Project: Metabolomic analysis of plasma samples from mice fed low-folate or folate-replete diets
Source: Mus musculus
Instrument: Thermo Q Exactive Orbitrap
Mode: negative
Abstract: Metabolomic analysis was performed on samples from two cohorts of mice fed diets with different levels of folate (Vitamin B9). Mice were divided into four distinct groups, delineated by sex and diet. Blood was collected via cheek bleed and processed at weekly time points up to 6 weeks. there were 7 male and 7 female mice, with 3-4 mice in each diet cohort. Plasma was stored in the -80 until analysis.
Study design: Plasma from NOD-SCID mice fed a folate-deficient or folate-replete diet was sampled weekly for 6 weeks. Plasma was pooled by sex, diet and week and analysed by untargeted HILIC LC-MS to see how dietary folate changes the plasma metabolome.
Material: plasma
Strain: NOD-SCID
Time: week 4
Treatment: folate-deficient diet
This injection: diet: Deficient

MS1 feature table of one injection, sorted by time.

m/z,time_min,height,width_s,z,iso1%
216.919,12.26,1.2e5,6,-,-
158.935,12.26,1.1e5,6,-,-
260.874,12.26,7.6e4,5,-,-
336.870,12.26,5.8e4,7,-,-
356.889,12.26,5.7e4,7,-,-
136.940,12.26,5.3e4,5,-,-
229.003,12.26,3.5e4,7,-,-
254.866,12.26,3.4e4,5,-,-
286.004,12.26,3.3e4,5,-,-
330.893,12.28,1.4e5,7,-,-
449.025,12.28,1.3e5,5,-,-
254.912,12.28,1.2e5,6,-,-
253.915,12.28,1.2e5,9,-,-
278.912,12.28,6.1e4,14,-,-
175.937,12.30,9.4e4,12,-,-
472.783,12.30,7.7e4,12,-,-
414.837,12.30,4.1e4,13,-,-
232.875,12.30,4.0e4,13,-,-
236.893,12.30,3.2e4,5,-,-
456.809,12.31,2.4e5,13,-,-
352.834,12.31,1.2e5,15,-,-
176.934,12.31,1.1e5,11,-,-
96.985,12.31,9.3e4,11,-,-
294.887,12.31,9.2e4,15,-,-
79.957,12.31,6.9e4,9,-,-
96.955,12.31,6.2e4,8,-,-
458.805,12.31,5.6e4,11,-,-
113.061,12.31,3.8e4,11,-,-
155.083,12.31,3.2e4,13,-,-
132.868,12.33,2.7e5,12,-,-
276.877,12.33,1.4e5,9,-,-
134.865,12.33,1.3e5,15,-,-
156.927,12.33,9.3e4,8,-,-
136.863,12.33,7.5e4,9,-,-
414.821,12.33,6.7e4,8,-,-
237.884,12.33,5.3e4,7,-,-
176.917,12.35,3.8e5,11,-,-
97.960,12.35,3.5e5,9,-,-
254.895,12.35,2.7e5,9,-,-
107.934,12.35,1.5e5,207,-,-
292.896,12.35,1.4e5,8,-,-
254.904,12.35,1.2e5,9,-,-
396.826,12.35,7.9e4,9,-,-
238.880,12.35,6.5e4,13,-,-
358.869,12.35,5.2e4,7,-,-
196.886,12.35,4.9e4,8,-,-
178.913,12.35,4.7e4,7,-,-
332.839,12.35,4.3e4,11,-,-
120.938,12.35,4.2e4,18,-,-
91.040,12.35,4.1e4,25,-,-
312.882,12.35,3.7e4,11,-,-
150.002,12.35,3.2e4,15,-,-
195.927,12.37,4.1e5,11,-,-
121.030,12.37,2.8e5,21,-,-
127.898,12.37,1.4e5,41,-,-
280.891,12.37,8.6e4,8,-,-
218.914,12.37,6.8e4,16,-,-
198.920,12.37,6.1e4,9,-,-
217.909,12.37,5.4e4,13,-,-
198.928,12.37,4.4e4,9,-,-
547.947,12.37,3.8e4,14,-,-
221.183,12.37,3.7e4,44,-,-
256.891,12.37,3.4e4,6,-,-
218.906,12.39,3.4e5,13,-,-
96.957,12.39,2.8e5,9,-,-
330.843,12.39,2.8e5,11,-,-
232.884,12.39,2.5e5,13,-,-
96.958,12.39,2.2e5,6,-,-
314.878,12.39,2.2e5,11,-,-
138.971,12.39,2.1e5,12,-,-
434.814,12.39,2.0e5,12,1,17
308.049,12.39,1.9e5,18,1,13
194.918,12.39,1.8e5,11,-,-
338.855,12.39,1.2e5,14,-,-
406.017,12.39,1.1e5,14,-,-
450.791,12.39,9.1e4,13,-,-
434.827,12.39,6.4e4,12,-,-
356.834,12.39,5.8e4,5,-,-
427.998,12.39,5.6e4,18,-,-
374.854,12.39,5.2e4,11,-,-
854.529,12.39,4.3e4,12,-,-
298.047,12.39,3.3e4,25,-,-
314.865,12.41,4.7e5,12,1,18
114.936,12.41,1.6e5,203,-,-
218.886,12.41,4.6e4,9,-,-
371.067,12.41,3.6e4,113,-,-
191.011,12.43,4.4e5,7,-,-
296.974,12.43,1.3e5,7,-,-
221.801,12.43,8.1e4,34,-,-
136.940,12.43,7.7e4,14,-,-
152.918,12.43,7.2e4,16,-,-
570.741,12.43,6.6e4,6,-,-
279.953,12.43,4.7e4,7,-,-
554.765,12.43,4.6e4,11,-,-
288.988,12.45,3.5e5,9,-,-
391.034,12.45,2.3e5,6,-,-
191.008,12.45,1.4e5,7,-,-
191.092,12.45,9.6e4,22,-,-
233.155,12.45,9.1e4,230,-,-
312.934,12.45,7.4e4,8,-,-
93.019,12.45,3.8e4,28,-,-
212.990,12.47,4.4e5,12,1,12
126.989,12.47,1.8e5,12,-,-
408.924,12.47,1.5e5,6,-,-
217.017,12.47,1.3e5,12,-,-
310.957,12.47,1.1e5,8,-,-
238.892,12.47,1.1e5,7,-,-
134.916,12.47,7.9e4,20,-,-
191.037,12.47,7.7e4,14,-,-
206.946,12.47,6.5e4,7,-,-
167.108,12.47,4.7e4,74,-,-
873.675,12.47,4.7e4,18,-,-
77.970,12.47,3.5e4,37,-,-
310.970,12.49,3.6e5,9,-,-
125.900,12.49,3.0e5,43,-,-
231.000,12.49,2.9e5,13,1,9
158.935,12.49,9.7e4,25,-,-
332.939,12.49,7.0e4,9,-,-
118.041,12.49,5.5e4,13,-,-
250.987,12.49,4.9e4,11,-,-
246.978,12.49,4.7e4,12,-,-
432.938,12.49,4.6e4,7,-,-
169.000,12.49,4.2e4,20,-,-
125.025,12.49,3.8e4,27,-,-
154.088,12.49,3.7e4,11,-,-
147.030,12.51,3.3e5,16,-,-
450.949,12.51,2.6e5,6,1,24
332.951,12.51,1.5e5,9,-,-
405.030,12.51,1.4e5,7,-,-
130.999,12.51,8.3e4,8,-,-
430.918,12.51,8.2e4,8,-,-
154.999,12.51,8.1e4,14,-,-
449.953,12.51,5.9e4,6,-,-
336.869,12.51,4.4e4,11,-,-
117.056,12.51,3.6e4,11,-,-
260.874,12.51,3.4e4,21,-,-
234.984,12.53,1.2e5,15,-,-
214.987,12.53,8.1e4,11,-,-
405.017,12.53,7.7e4,7,-,-
94.993,12.53,6.0e4,64,-,-
173.006,12.53,4.8e4,11,-,-
238.902,12.53,4.8e4,26,-,-
843.566,12.53,4.5e4,83,-,-
211.098,12.53,4.1e4,52,-,-
166.041,12.53,4.0e4,11,-,-
213.002,12.55,2.4e5,11,-,-
189.125,12.55,1.8e5,13,-,-
252.982,12.55,9.9e4,18,-,-
216.919,12.55,8.2e4,22,-,-
228.976,12.55,6.2e4,6,-,-
310.979,12.55,5.8e4,13,-,-
367.062,12.55,5.3e4,8,-,-
169.012,12.55,4.5e4,11,-,-
80.965,12.57,2.6e5,168,-,-
273.014,12.57,4.2e4,14,-,-
332.961,12.57,4.1e4,12,-,-
427.012,12.57,4.0e4,7,-,-
181.088,12.57,3.8e4,68,-,-
153.067,12.57,3.4e4,9,-,-
175.025,12.59,3.9e5,9,-,-
190.953,12.59,8.1e4,11,-,-
190.947,12.59,7.3e4,14,-,-
199.098,12.59,3.5e4,40,-,-
122.073,12.59,3.3e4,57,-,-
205.036,12.61,2.1e5,9,-,-
157.015,12.61,1.2e5,9,-,-
198.955,12.63,1.5e5,67,-,-
78.959,12.63,1.2e5,7,-,-
251.042,12.63,6.3e4,14,-,-
308.058,12.63,6.0e4,49,-,-
159.067,12.63,3.8e4,32,-,-
285.155,12.65,6.0e4,14,-,-
305.049,12.69,1.1e5,15,-,-
251.033,12.69,4.1e4,17,-,-
76.970,12.71,4.4e5,71,-,-
252.915,12.71,3.5e4,7,-,-
216.929,12.71,3.2e4,46,-,-
270.926,12.71,3.2e4,11,-,-
236.912,12.73,4.2e4,30,-,-
260.911,12.73,3.6e4,31,-,-
199.970,12.73,3.3e4,18,-,-
127.052,12.75,3.4e4,56,-,-
396.867,12.76,3.3e4,41,-,-
239.017,12.78,6.1e4,63,-,-
210.932,12.78,3.3e4,30,-,-
208.935,12.80,8.6e4,30,-,-
191.009,12.80,5.3e4,10,-,-
306.077,12.82,4.9e4,58,-,-
165.093,12.84,8.9e4,252,-,-
252.925,12.84,6.0e4,36,-,-
257.925,12.84,5.5e4,63,-,-
194.906,12.84,5.4e4,30,-,-
116.929,12.84,3.7e4,40,-,-
335.903,12.84,3.7e4,46,-,-
96.970,12.86,4.6e5,11,-,-
292.892,12.86,1.3e5,37,-,-
338.888,12.86,3.9e4,38,-,-
293.892,12.86,3.5e4,35,-,-
234.922,12.86,3.4e4,32,-,-
858.529,12.86,3.2e4,32,-,-
